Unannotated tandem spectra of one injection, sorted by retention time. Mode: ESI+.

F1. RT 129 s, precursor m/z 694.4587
mz=164.109 int=5.1
mz=184.071 int=23.3
mz=415.217 int=2.9
mz=579.532 int=39.5
mz=579.565 int=4.6
mz=634.322 int=3.6
mz=634.348 int=4.0
mz=634.443 int=34.1
mz=650.314 int=4.9
mz=694.464 int=100.0

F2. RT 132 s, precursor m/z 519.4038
mz=146.982 int=3.3
mz=189.163 int=0.6
mz=295.199 int=4.3
mz=313.294 int=1.6
mz=331.297 int=6.2
mz=369.282 int=4.4
mz=377.261 int=1.8
mz=395.286 int=1.8
mz=459.196 int=11.7
mz=459.245 int=1.0
mz=460.257 int=13.6
mz=483.389 int=2.0
mz=501.402 int=15.7
mz=519.403 int=100.0

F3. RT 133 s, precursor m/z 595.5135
mz=391.359 int=21.9
mz=405.376 int=30.1
mz=429.368 int=10.8
mz=475.304 int=31.2
mz=493.321 int=13.0
mz=535.295 int=33.7
mz=535.348 int=37.2
mz=542.447 int=18.2
mz=542.474 int=21.2
mz=553.383 int=12.2
mz=559.475 int=91.3
mz=560.470 int=100.0
mz=577.484 int=95.4
mz=578.514 int=18.8

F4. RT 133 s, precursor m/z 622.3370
mz=104.107 int=10.5
mz=184.072 int=7.9
mz=282.048 int=4.2
mz=314.065 int=3.3
mz=403.191 int=2.5
mz=459.215 int=12.0
mz=477.217 int=4.1
mz=503.243 int=16.5
mz=506.288 int=20.1
mz=562.302 int=10.2
mz=562.333 int=3.0
mz=562.360 int=3.0
mz=605.301 int=13.8
mz=622.338 int=100.0

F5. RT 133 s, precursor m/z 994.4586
mz=377.094 int=25.2
mz=433.153 int=25.8
mz=489.217 int=100.0
mz=506.225 int=3.6
mz=506.248 int=26.6
mz=865.306 int=18.6
mz=964.427 int=14.7
mz=994.468 int=32.9

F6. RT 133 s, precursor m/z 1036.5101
mz=119.086 int=3.6
mz=397.201 int=9.4
mz=411.182 int=3.3
mz=531.275 int=100.0
mz=548.302 int=39.0
mz=1036.515 int=28.0

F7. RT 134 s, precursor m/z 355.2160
mz=295.195 int=100.0
mz=313.206 int=46.3
mz=331.215 int=5.5
mz=355.219 int=11.5

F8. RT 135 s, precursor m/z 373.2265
mz=271.932 int=5.4
mz=295.194 int=100.0
mz=295.289 int=5.6
mz=313.207 int=56.6
mz=315.181 int=6.5
mz=355.209 int=7.0
mz=355.224 int=10.0
mz=356.121 int=9.3

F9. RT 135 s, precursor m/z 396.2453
mz=101.059 int=4.9
mz=149.023 int=33.4
mz=249.073 int=4.9
mz=261.149 int=4.3
mz=295.195 int=100.0
mz=313.206 int=51.0
mz=355.215 int=13.4
mz=379.211 int=10.8
mz=396.250 int=9.3

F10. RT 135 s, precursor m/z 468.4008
mz=69.071 int=4.2
mz=83.089 int=4.6
mz=127.114 int=3.8
mz=283.182 int=15.5
mz=295.194 int=18.8
mz=313.201 int=11.9
mz=391.359 int=31.5
mz=397.344 int=3.3
mz=405.371 int=5.1
mz=415.352 int=100.0
mz=433.366 int=78.9
mz=451.282 int=7.1
mz=451.370 int=44.1

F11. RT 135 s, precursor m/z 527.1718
mz=56.052 int=4.8
mz=125.002 int=14.2
mz=184.071 int=68.1
mz=185.074 int=43.8
mz=186.073 int=8.7
mz=186.083 int=4.3
mz=327.203 int=3.8
mz=457.141 int=4.5
mz=457.165 int=45.3
mz=527.172 int=100.0

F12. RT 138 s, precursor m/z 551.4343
mz=119.086 int=31.3
mz=120.090 int=13.9
mz=133.065 int=13.1
mz=184.076 int=7.3
mz=237.165 int=25.5
mz=238.167 int=26.3
mz=295.196 int=47.7
mz=297.131 int=8.2
mz=309.134 int=7.2
mz=313.208 int=30.5
mz=413.193 int=7.6
mz=414.199 int=9.9
mz=534.288 int=100.0
mz=551.438 int=41.6

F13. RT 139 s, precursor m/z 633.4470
mz=103.136 int=2.4
mz=299.140 int=1.8
mz=335.197 int=2.5
mz=377.201 int=2.6
mz=453.180 int=11.6
mz=471.191 int=7.0
mz=513.199 int=2.3
mz=573.299 int=5.7
mz=573.351 int=7.7
mz=573.411 int=11.4
mz=573.438 int=2.0
mz=591.422 int=5.8
mz=617.459 int=2.5
mz=633.444 int=100.0

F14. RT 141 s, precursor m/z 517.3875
mz=223.051 int=10.5
mz=235.149 int=5.4
mz=237.164 int=36.4
mz=239.160 int=4.6
mz=241.196 int=5.2
mz=271.203 int=6.2
mz=279.113 int=5.9
mz=301.212 int=4.4
mz=303.231 int=4.1
mz=321.233 int=4.4
mz=353.183 int=6.3
mz=405.125 int=30.2
mz=461.185 int=99.3
mz=517.389 int=100.0

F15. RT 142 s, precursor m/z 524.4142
mz=86.098 int=6.3
mz=104.108 int=29.2
mz=125.000 int=9.0
mz=166.062 int=3.0
mz=184.073 int=100.0
mz=258.110 int=5.0
mz=341.306 int=12.3
mz=447.287 int=4.4
mz=506.360 int=63.0
mz=522.692 int=6.1

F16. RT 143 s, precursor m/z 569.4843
mz=104.109 int=3.7
mz=184.074 int=19.2
mz=341.303 int=4.8
mz=375.332 int=4.5
mz=506.350 int=9.3
mz=524.367 int=100.0
mz=534.467 int=9.0

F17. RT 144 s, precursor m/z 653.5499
mz=59.063 int=13.0
mz=104.107 int=0.8
mz=184.074 int=4.1
mz=185.075 int=3.3
mz=186.084 int=1.4
mz=391.191 int=0.8
mz=506.367 int=1.4
mz=524.378 int=5.2
mz=525.362 int=1.4
mz=544.868 int=1.4
mz=580.231 int=1.9
mz=636.295 int=6.4
mz=651.406 int=1.0
mz=653.545 int=100.0

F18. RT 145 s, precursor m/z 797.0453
mz=104.107 int=6.6
mz=184.072 int=6.5
mz=386.060 int=3.5
mz=487.279 int=14.9
mz=506.358 int=11.2
mz=524.371 int=63.0
mz=525.380 int=2.3
mz=546.352 int=71.2
mz=682.347 int=2.4
mz=779.602 int=2.6
mz=794.446 int=2.6
mz=797.037 int=100.0

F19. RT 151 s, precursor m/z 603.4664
mz=321.211 int=100.0
mz=339.220 int=31.8
mz=603.466 int=71.8

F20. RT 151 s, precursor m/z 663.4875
mz=321.210 int=84.2
mz=339.220 int=30.1
mz=381.232 int=7.0
mz=603.463 int=100.0

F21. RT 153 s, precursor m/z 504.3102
mz=147.026 int=4.6
mz=322.032 int=3.0
mz=324.201 int=2.7
mz=341.299 int=13.5
mz=341.313 int=3.2
mz=377.092 int=5.9
mz=378.098 int=16.2
mz=385.255 int=3.7
mz=403.229 int=2.3
mz=407.335 int=2.3
mz=443.263 int=9.3
mz=444.268 int=2.4
mz=461.262 int=64.1
mz=504.307 int=100.0

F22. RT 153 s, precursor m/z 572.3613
mz=104.110 int=1.9
mz=219.176 int=2.0
mz=279.231 int=1.5
mz=367.320 int=2.8
mz=444.997 int=1.4
mz=513.296 int=35.8
mz=516.185 int=6.9
mz=555.296 int=1.6
mz=572.368 int=100.0

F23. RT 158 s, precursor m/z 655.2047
mz=337.024 int=6.5
mz=393.086 int=5.4
mz=525.180 int=15.5
mz=526.182 int=10.2
mz=581.243 int=48.7
mz=582.246 int=39.4
mz=637.305 int=89.5
mz=638.309 int=100.0

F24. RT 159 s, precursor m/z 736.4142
mz=100.113 int=11.8
mz=637.285 int=0.9
mz=659.289 int=0.8
mz=670.163 int=1.1
mz=715.278 int=0.5
mz=736.408 int=100.0

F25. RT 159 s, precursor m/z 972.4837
mz=581.242 int=16.0
mz=637.305 int=100.0
mz=654.331 int=26.8
mz=972.482 int=16.7

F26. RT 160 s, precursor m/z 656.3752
mz=526.182 int=3.9
mz=527.185 int=8.3
mz=582.245 int=12.8
mz=583.249 int=36.3
mz=638.309 int=9.0
mz=639.311 int=100.0

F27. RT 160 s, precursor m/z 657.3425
mz=527.187 int=7.0
mz=528.194 int=7.1
mz=581.243 int=6.3
mz=582.249 int=3.6
mz=583.249 int=19.3
mz=584.249 int=38.3
mz=637.308 int=10.9
mz=638.312 int=6.8
mz=639.312 int=18.2
mz=640.314 int=100.0
mz=657.341 int=17.4

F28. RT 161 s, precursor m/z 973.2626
mz=525.181 int=3.0
mz=581.244 int=18.0
mz=582.247 int=8.5
mz=637.305 int=100.0
mz=638.310 int=60.4
mz=654.331 int=27.7
mz=655.335 int=15.5

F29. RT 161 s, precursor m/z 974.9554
mz=581.244 int=16.5
mz=582.249 int=8.5
mz=583.250 int=5.0
mz=637.305 int=100.0
mz=638.309 int=42.3
mz=639.312 int=30.5
mz=640.313 int=13.3
mz=644.313 int=5.6
mz=654.332 int=15.1
mz=655.336 int=8.6
mz=656.336 int=9.1
mz=659.286 int=48.5
mz=662.328 int=6.8
mz=974.963 int=42.2

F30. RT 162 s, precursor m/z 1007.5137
mz=88.111 int=3.4
mz=581.243 int=15.9
mz=637.304 int=100.0
mz=638.304 int=3.4
mz=654.326 int=14.6
mz=677.265 int=4.7
mz=724.406 int=58.4
mz=947.508 int=6.8
mz=1007.522 int=18.2

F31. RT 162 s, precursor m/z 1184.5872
mz=397.202 int=6.4
mz=411.178 int=4.4
mz=531.273 int=100.0
mz=548.299 int=12.2
mz=637.305 int=7.3
mz=1184.596 int=45.2

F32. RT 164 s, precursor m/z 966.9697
mz=330.263 int=7.4
mz=581.247 int=27.7
mz=635.454 int=38.1
mz=636.459 int=66.9
mz=637.304 int=100.0
mz=638.312 int=5.5
mz=639.313 int=6.3
mz=643.315 int=12.3
mz=654.337 int=34.8
mz=661.323 int=10.3
mz=822.414 int=9.9
mz=822.916 int=12.8
mz=958.476 int=9.7
mz=966.970 int=39.4

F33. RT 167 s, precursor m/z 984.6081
mz=581.240 int=10.9
mz=637.304 int=100.0
mz=654.331 int=53.3
mz=984.608 int=5.8

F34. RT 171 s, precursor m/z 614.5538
mz=97.103 int=3.1
mz=179.143 int=3.6
mz=193.159 int=3.6
mz=245.227 int=19.3
mz=263.237 int=35.3
mz=281.248 int=100.0
mz=299.258 int=57.0
mz=317.269 int=81.8
mz=561.485 int=17.0
mz=579.498 int=43.5
mz=597.508 int=30.3

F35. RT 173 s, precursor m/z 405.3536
mz=137.105 int=3.2
mz=149.024 int=10.1
mz=259.037 int=22.2
mz=405.350 int=100.0

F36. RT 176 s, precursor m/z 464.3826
mz=74.099 int=5.1
mz=149.040 int=9.6
mz=184.072 int=47.6
mz=207.035 int=11.4
mz=318.004 int=10.6
mz=343.025 int=11.0
mz=401.342 int=11.9
mz=429.081 int=30.7
mz=429.089 int=8.2
mz=429.344 int=4.1
mz=446.371 int=12.5
mz=447.118 int=29.2
mz=447.348 int=20.9
mz=464.381 int=100.0

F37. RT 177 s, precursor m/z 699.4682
mz=219.174 int=100.0
mz=231.176 int=70.1
mz=403.188 int=14.8
mz=489.265 int=6.5
mz=540.315 int=6.9
mz=557.352 int=13.9
mz=579.529 int=14.2
mz=608.357 int=50.1
mz=608.385 int=26.4
mz=639.320 int=19.6
mz=639.466 int=14.9
mz=640.364 int=7.5
mz=657.311 int=7.6
mz=657.340 int=15.1

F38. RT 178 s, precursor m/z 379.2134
mz=98.981 int=22.5
mz=149.021 int=30.6
mz=172.938 int=14.8
mz=214.953 int=100.0
mz=232.917 int=15.3
mz=232.963 int=40.2
mz=256.961 int=8.0
mz=256.975 int=8.0
mz=256.996 int=44.2
mz=258.953 int=44.4
mz=275.011 int=37.4

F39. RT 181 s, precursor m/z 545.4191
mz=165.032 int=3.4
mz=183.041 int=15.1
mz=229.002 int=34.7
mz=379.106 int=9.3
mz=435.168 int=100.0
mz=545.421 int=43.4

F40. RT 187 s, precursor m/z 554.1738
mz=73.050 int=7.3
mz=207.041 int=4.4
mz=223.063 int=33.1
mz=267.001 int=33.1
mz=268.973 int=7.6
mz=281.053 int=24.1
mz=285.011 int=6.5
mz=299.057 int=14.3
mz=341.017 int=4.3
mz=355.070 int=66.7
mz=371.101 int=100.0
mz=419.182 int=3.2
mz=429.075 int=4.8
mz=519.129 int=5.3

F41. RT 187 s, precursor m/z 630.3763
mz=55.057 int=10.1
mz=100.110 int=32.2
mz=119.086 int=29.6
mz=220.178 int=22.6
mz=505.008 int=30.5
mz=531.269 int=70.3
mz=557.288 int=100.0
mz=570.361 int=60.7
mz=613.366 int=33.6

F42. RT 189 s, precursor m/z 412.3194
mz=89.059 int=10.6
mz=107.068 int=12.6
mz=107.084 int=3.9
mz=149.021 int=12.5
mz=275.255 int=100.0
mz=275.283 int=9.3
mz=351.304 int=19.3
mz=352.314 int=57.8
mz=377.192 int=16.3
mz=377.224 int=9.1
mz=395.279 int=33.4
mz=395.297 int=18.6
mz=395.314 int=16.7
mz=412.315 int=22.7

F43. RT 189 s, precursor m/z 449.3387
mz=59.062 int=88.0
mz=159.020 int=17.9
mz=243.016 int=100.0
mz=389.251 int=74.6
mz=407.257 int=9.5

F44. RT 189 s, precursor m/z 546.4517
mz=104.106 int=3.4
mz=120.086 int=1.2
mz=184.067 int=9.0
mz=322.241 int=9.9
mz=323.238 int=7.9
mz=324.224 int=4.0
mz=433.411 int=6.9
mz=436.155 int=20.7
mz=451.339 int=2.3
mz=487.276 int=13.4
mz=511.426 int=14.9
mz=529.432 int=2.5
mz=546.452 int=100.0

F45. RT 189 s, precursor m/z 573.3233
mz=119.086 int=14.4
mz=133.101 int=10.1
mz=161.132 int=38.7
mz=175.110 int=3.4
mz=263.119 int=14.2
mz=411.199 int=5.3
mz=439.248 int=1.8
mz=496.206 int=13.7
mz=531.240 int=6.1
mz=573.321 int=100.0

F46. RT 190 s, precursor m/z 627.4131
mz=125.099 int=3.2
mz=219.175 int=100.0
mz=433.380 int=7.5
mz=433.390 int=4.5
mz=434.368 int=22.5
mz=567.364 int=8.6
mz=568.369 int=3.4
mz=610.396 int=38.5
mz=627.410 int=82.7

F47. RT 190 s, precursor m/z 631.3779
mz=59.063 int=12.6
mz=161.844 int=3.5
mz=631.370 int=100.0

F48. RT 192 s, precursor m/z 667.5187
mz=309.212 int=17.9
mz=323.228 int=22.6
mz=327.222 int=6.8
mz=341.240 int=9.3
mz=353.233 int=0.7
mz=359.243 int=0.8
mz=359.254 int=1.1
mz=383.249 int=5.0
mz=401.250 int=1.2
mz=607.500 int=22.2
mz=625.506 int=3.7
mz=649.504 int=1.9
mz=665.362 int=1.0
mz=667.520 int=100.0

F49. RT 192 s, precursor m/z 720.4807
mz=184.074 int=21.3
mz=367.282 int=5.5
mz=660.335 int=1.0
mz=718.237 int=2.1
mz=720.478 int=100.0

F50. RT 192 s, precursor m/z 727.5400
mz=309.211 int=16.5
mz=323.226 int=8.8
mz=327.221 int=6.7
mz=341.236 int=5.0
mz=383.250 int=8.5
mz=443.268 int=26.0
mz=607.496 int=11.3
mz=667.520 int=100.0
mz=685.531 int=4.3
mz=727.541 int=8.8

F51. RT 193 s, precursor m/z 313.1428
mz=91.056 int=72.1
mz=121.026 int=5.1
mz=149.025 int=100.0

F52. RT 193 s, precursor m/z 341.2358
mz=165.066 int=6.7
mz=167.079 int=3.8
mz=265.060 int=3.2
mz=323.226 int=100.0
mz=341.236 int=37.0

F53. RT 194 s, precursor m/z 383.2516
mz=323.225 int=100.0
mz=341.238 int=39.3
mz=359.247 int=4.4
mz=383.254 int=59.4

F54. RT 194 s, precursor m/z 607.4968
mz=165.095 int=4.3
mz=323.226 int=100.0
mz=341.237 int=37.3
mz=431.398 int=8.6
mz=607.501 int=96.9

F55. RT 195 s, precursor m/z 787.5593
mz=309.211 int=17.2
mz=327.222 int=8.2
mz=383.246 int=9.1
mz=401.255 int=7.3
mz=443.269 int=100.0
mz=461.282 int=6.3
mz=635.499 int=8.1
mz=653.504 int=9.3
mz=667.521 int=20.3
mz=727.537 int=51.4
mz=787.563 int=88.8

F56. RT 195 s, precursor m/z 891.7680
mz=323.229 int=85.7
mz=341.242 int=34.4
mz=546.414 int=15.7
mz=547.434 int=68.6
mz=607.498 int=100.0
mz=607.521 int=54.1
mz=625.500 int=10.1
mz=653.514 int=13.7
mz=735.513 int=47.3
mz=795.437 int=11.4
mz=795.480 int=37.0
mz=795.513 int=22.7
mz=813.504 int=42.1
mz=891.777 int=73.9

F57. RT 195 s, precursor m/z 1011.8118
mz=309.209 int=3.5
mz=667.520 int=98.7
mz=685.528 int=4.1
mz=727.541 int=11.5
mz=951.794 int=3.1
mz=1011.814 int=100.0

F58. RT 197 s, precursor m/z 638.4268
mz=59.063 int=26.0
mz=527.029 int=1.3
mz=582.247 int=4.9
mz=621.304 int=5.8
mz=638.430 int=100.0

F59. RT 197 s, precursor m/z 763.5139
mz=309.207 int=21.8
mz=309.221 int=8.3
mz=327.215 int=10.2
mz=383.239 int=14.7
mz=401.248 int=8.5
mz=497.233 int=8.4
mz=635.481 int=30.7
mz=653.481 int=9.6
mz=653.507 int=39.1
mz=667.522 int=23.0
mz=703.521 int=12.4
mz=722.479 int=10.1
mz=727.541 int=41.2
mz=763.515 int=100.0

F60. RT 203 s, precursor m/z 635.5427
mz=59.064 int=92.1
mz=177.098 int=24.3
mz=319.190 int=23.3
mz=355.205 int=39.3
mz=355.213 int=44.2
mz=513.322 int=23.6
mz=529.204 int=24.0
mz=531.252 int=42.0
mz=573.374 int=24.9
mz=575.358 int=37.5
mz=575.403 int=100.0
mz=582.412 int=44.0
mz=593.469 int=25.4
mz=599.463 int=38.3

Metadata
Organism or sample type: Homo sapiens
Clinical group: control
Material: plasma
Title: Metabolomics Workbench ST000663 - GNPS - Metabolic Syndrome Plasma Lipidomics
